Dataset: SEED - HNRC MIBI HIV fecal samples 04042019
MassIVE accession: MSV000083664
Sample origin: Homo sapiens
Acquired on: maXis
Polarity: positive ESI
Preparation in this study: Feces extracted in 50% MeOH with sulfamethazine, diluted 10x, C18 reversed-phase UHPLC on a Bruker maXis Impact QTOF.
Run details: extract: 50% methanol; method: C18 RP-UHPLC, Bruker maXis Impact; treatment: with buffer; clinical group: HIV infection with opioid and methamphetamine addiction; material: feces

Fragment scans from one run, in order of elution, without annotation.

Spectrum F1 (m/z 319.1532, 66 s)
72.083	46
151.073	999
152.076	133
190.072	79
205.082	102
223.094	625

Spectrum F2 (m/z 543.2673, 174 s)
70.066	147
110.072	321
195.089	139
237.134	52
279.135	999
280.137	189
306.120	37
318.192	35
324.130	73
336.204	195
337.206	42
393.225	33
439.159	196
440.161	41
482.200	49
510.195	120
522.268	47

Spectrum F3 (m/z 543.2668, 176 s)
70.066	226
110.072	488
129.103	31
136.075	36
166.058	33
167.092	44
171.151	34
182.083	42
195.088	150
220.110	36
237.134	55
265.127	44
279.134	999
280.138	203
306.120	44
318.195	43
324.132	95
336.204	289
337.210	44
393.223	41
439.158	250
440.161	58
482.206	85
510.195	112
511.201	37
522.262	39

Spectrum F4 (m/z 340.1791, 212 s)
84.085	519
89.061	971
129.102	999
133.086	942
177.110	502
189.047	440
194.111	451
233.068	593
285.083	497
340.179	762

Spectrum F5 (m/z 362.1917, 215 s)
89.062	344
110.073	66
120.082	53
129.102	32
131.070	46
133.086	312
144.078	57
166.088	37
174.076	41
177.113	310
233.070	75
234.073	34
287.148	109
303.142	54
337.675	46
359.177	64
362.193	999

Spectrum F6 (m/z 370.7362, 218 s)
73.030	236
80.056	124
87.047	101
89.061	999
90.064	48
102.069	231
107.075	30
111.074	41
120.081	45
124.081	138
129.106	31
133.087	764
134.091	54
135.057	152
136.076	40
146.095	55
151.147	30
177.111	323
221.139	35
236.035	160
254.095	30
337.100	33
338.110	32

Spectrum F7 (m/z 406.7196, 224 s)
86.099	68
89.062	293
102.069	102
133.087	540
144.078	54
159.092	67
174.071	48
177.113	164
221.139	57
233.072	59
259.120	53
281.038	107
331.178	54
404.207	61
406.719	999

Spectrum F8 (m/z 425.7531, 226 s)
73.030	68
80.056	60
87.045	46
89.061	912
90.064	33
102.069	139
120.081	35
124.081	101
131.071	50
133.087	999
134.090	69
144.078	124
146.095	34
155.099	52
166.090	76
174.073	31
177.113	459
178.117	41
188.103	32
196.087	41
221.138	91
233.071	34
277.096	58
303.142	32
403.211	49
419.227	34

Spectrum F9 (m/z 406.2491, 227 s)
73.030	377
80.056	175
87.043	62
89.061	999
102.070	314
120.084	82
124.081	181
129.101	59
133.087	736
134.089	75
137.063	131
177.114	189
219.066	48
233.068	46
285.106	60
327.123	135
355.122	104

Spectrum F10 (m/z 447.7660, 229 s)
73.030	50
80.057	31
87.046	61
89.061	951
90.065	40
102.068	106
124.082	80
131.072	38
133.087	999
134.089	53
144.078	223
146.095	32
155.100	80
166.090	96
175.098	35
177.113	476
178.115	52
188.102	30
199.095	33
218.099	41
221.139	124
233.070	45
251.081	31
277.095	46
287.146	31
331.175	35
419.224	31
435.223	52

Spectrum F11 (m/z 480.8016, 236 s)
73.030	37
80.056	88
86.098	45
87.046	150
89.061	999
90.066	33
102.068	169
117.090	32
120.079	34
124.081	157
129.102	56
131.071	67
133.086	907
134.091	69
144.077	83
146.096	68
155.102	37
166.091	35
175.099	32
177.113	449
221.138	122
265.163	35
365.141	37
393.211	47

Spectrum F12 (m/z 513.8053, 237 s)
73.030	31
80.056	55
87.046	54
89.061	730
90.064	38
102.068	105
124.082	92
131.070	41
133.087	999
134.090	60
144.078	263
155.100	51
166.090	143
175.096	41
177.113	534
178.116	57
188.104	50
210.117	34
221.138	154
265.163	37

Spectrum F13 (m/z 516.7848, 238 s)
89.061	112
131.071	10
133.087	172
134.091	10
144.078	72
166.090	43
177.113	119
178.115	12
188.104	16
221.138	38
375.199	10
513.276	10
513.774	27
514.277	13
516.785	999

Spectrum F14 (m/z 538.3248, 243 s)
73.029	117
80.056	169
87.046	95
89.061	820
90.064	51
102.069	310
111.074	36
117.093	39
124.082	278
131.071	46
133.087	999
134.090	68
144.077	47
146.095	88
155.101	69
177.113	341
178.116	32

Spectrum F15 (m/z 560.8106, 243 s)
89.061	100
133.086	154
134.090	9
144.077	82
166.091	47
177.113	102
178.116	14
188.103	21
210.116	9
221.139	25
479.248	10
557.298	12
557.805	21
558.300	10
560.810	999

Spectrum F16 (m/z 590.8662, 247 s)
89.061	115
133.086	161
177.112	67
343.166	537
344.173	999
345.177	172
468.249	237
469.256	204
470.260	42

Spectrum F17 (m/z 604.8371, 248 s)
87.046	13
89.061	137
124.081	16
131.071	13
133.087	201
134.090	22
144.077	118
166.090	66
177.113	136
178.116	9
188.103	31
210.119	15
221.138	34
265.169	11
375.196	12
567.297	13
601.326	11
601.826	18
604.836	999

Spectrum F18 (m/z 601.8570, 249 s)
73.030	58
80.056	134
87.046	127
89.061	687
90.064	38
102.068	174
117.091	43
124.081	208
131.072	42
133.086	999
134.092	52
144.077	173
146.094	112
155.100	146
166.090	138
175.095	66
177.113	397
178.117	31
188.103	46
210.116	35
221.139	73
265.164	34
345.180	46
346.185	119
347.188	171
348.191	114
471.267	70
472.271	188
473.271	392
474.279	84
576.643	32
576.970	37
598.359	288
599.363	132

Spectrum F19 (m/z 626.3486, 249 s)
89.061	80
133.086	133
134.090	10
144.078	108
166.090	59
177.112	93
178.116	10
188.103	39
210.114	19
221.138	30
265.165	9
301.155	16
331.173	8
343.166	14
344.174	39
345.178	9
468.250	100
469.254	29
470.259	14
507.276	8
541.010	19
593.332	82
594.335	33
595.344	13
623.030	172
623.336	26
623.842	20
624.032	45
626.348	999

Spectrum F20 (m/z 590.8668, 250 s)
166.087	40
343.165	54
344.173	114
345.181	582
346.184	52
470.265	999
471.268	92

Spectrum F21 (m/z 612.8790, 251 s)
80.055	67
89.061	365
124.081	99
133.086	507
144.077	112
148.074	249
156.076	82
166.089	62
177.112	317
190.084	341
202.084	535
221.136	75
277.098	52
281.162	50
315.167	488
318.182	68
323.172	65
325.147	67
327.168	360
345.180	90
367.163	244
383.132	63
401.137	112
448.255	88
470.266	122
471.262	60
492.245	999
493.249	136
508.209	136
567.620	46
589.313	61
589.652	59
591.320	58
591.643	50
595.345	200
597.350	61

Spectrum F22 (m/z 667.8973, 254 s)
86.097	44
87.045	103
89.061	490
102.068	46
117.093	31
124.081	109
129.103	69
131.071	41
133.087	999
134.090	71
136.077	43
144.078	272
146.094	64
155.099	124
166.092	181
167.092	37
175.098	74
177.113	491
178.116	35
188.104	130
210.117	65
221.137	115
265.163	34
309.190	31
331.178	32
347.162	37
371.236	34

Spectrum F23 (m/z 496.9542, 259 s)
89.061	999
102.068	289
124.080	184
129.105	124
133.086	868
134.089	151
144.078	413
166.092	188
175.092	171
177.113	556
221.137	220
232.128	145
349.181	99
416.350	455
481.265	137
495.209	101

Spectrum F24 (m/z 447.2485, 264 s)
83.088	77
93.071	41
121.066	161
122.070	37
126.092	180
128.071	62
150.093	39
165.088	31
168.100	37
189.093	31
191.105	207
273.223	66
275.176	32
285.163	44
301.145	78
331.165	71
343.166	482
344.171	373
345.179	53
428.314	39
430.331	999
431.333	219

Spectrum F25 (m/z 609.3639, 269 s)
180.101	46
301.150	68
303.172	34
315.128	38
316.136	40
317.149	51
319.164	288
320.165	60
358.190	40
359.196	618
360.200	140
361.204	41
484.280	999
485.281	256
486.296	39
591.317	37
609.364	715

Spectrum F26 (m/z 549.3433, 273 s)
299.176	632
300.183	999
301.188	276
302.193	49
424.259	236
425.266	241
426.273	140
427.279	33
547.326	43
549.342	517

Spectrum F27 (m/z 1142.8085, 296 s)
120.082	230
155.069	89
173.081	46
185.095	60
204.087	157
205.103	77
215.140	999
216.142	171
217.140	62
235.122	44
267.153	50
302.174	225
336.130	74
364.128	88
526.750	77
578.303	50
583.299	50
596.312	49
1142.814	46

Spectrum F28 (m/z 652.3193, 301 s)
129.104	81
384.142	86
402.148	286
403.157	98
509.222	95
527.234	999
528.238	291
601.356	49

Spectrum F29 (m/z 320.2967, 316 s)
80.050	162
90.977	51
145.055	58
320.294	999

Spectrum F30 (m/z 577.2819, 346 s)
142.940	207
311.127	999
312.131	131
313.127	67
329.135	32

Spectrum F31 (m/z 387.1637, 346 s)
136.923	999
138.919	63
154.933	672
172.944	342
190.954	154
192.882	43
305.109	207
323.121	151
341.131	255
342.130	62
359.142	53

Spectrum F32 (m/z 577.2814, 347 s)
142.939	229
311.127	999
312.130	144
313.126	45
329.138	36

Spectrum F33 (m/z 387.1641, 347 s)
136.923	999
138.918	73
154.933	534
156.928	46
172.943	323
190.953	112
243.165	42
261.174	49
272.837	36
290.841	35
305.109	194
323.121	138
324.124	63
341.131	256
359.142	72

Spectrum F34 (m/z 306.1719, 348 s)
136.922	999
138.920	51
154.932	595
172.945	146
190.954	124
243.162	81

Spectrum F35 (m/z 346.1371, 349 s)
136.922	999
138.918	66
154.933	595
172.943	239
190.953	92
225.157	37
243.163	39
261.175	39
323.122	53
341.130	60

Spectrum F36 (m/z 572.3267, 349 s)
87.046	38
89.060	73
120.958	605
121.957	31
133.086	60
142.939	197
177.112	36
233.189	31
259.210	111
289.146	944
290.150	168
291.141	45
308.252	30
311.127	999
311.259	42
522.311	99
522.811	63
525.287	71
569.371	37

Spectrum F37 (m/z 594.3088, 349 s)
142.939	138
311.127	999
312.131	122
329.138	38

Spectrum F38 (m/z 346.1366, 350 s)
136.923	999
138.917	46
154.932	513
156.928	33
172.942	311
190.954	113
243.162	34
305.114	46
323.120	70
341.132	71

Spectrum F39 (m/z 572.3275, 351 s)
120.958	606
122.954	43
133.087	35
142.940	188
289.146	632
290.151	120
291.137	41
307.150	41
311.128	999
522.308	348
522.811	189
523.315	32
525.279	35
570.380	46

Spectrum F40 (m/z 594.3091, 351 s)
142.938	125
311.127	999
312.129	124
544.320	48
544.825	43
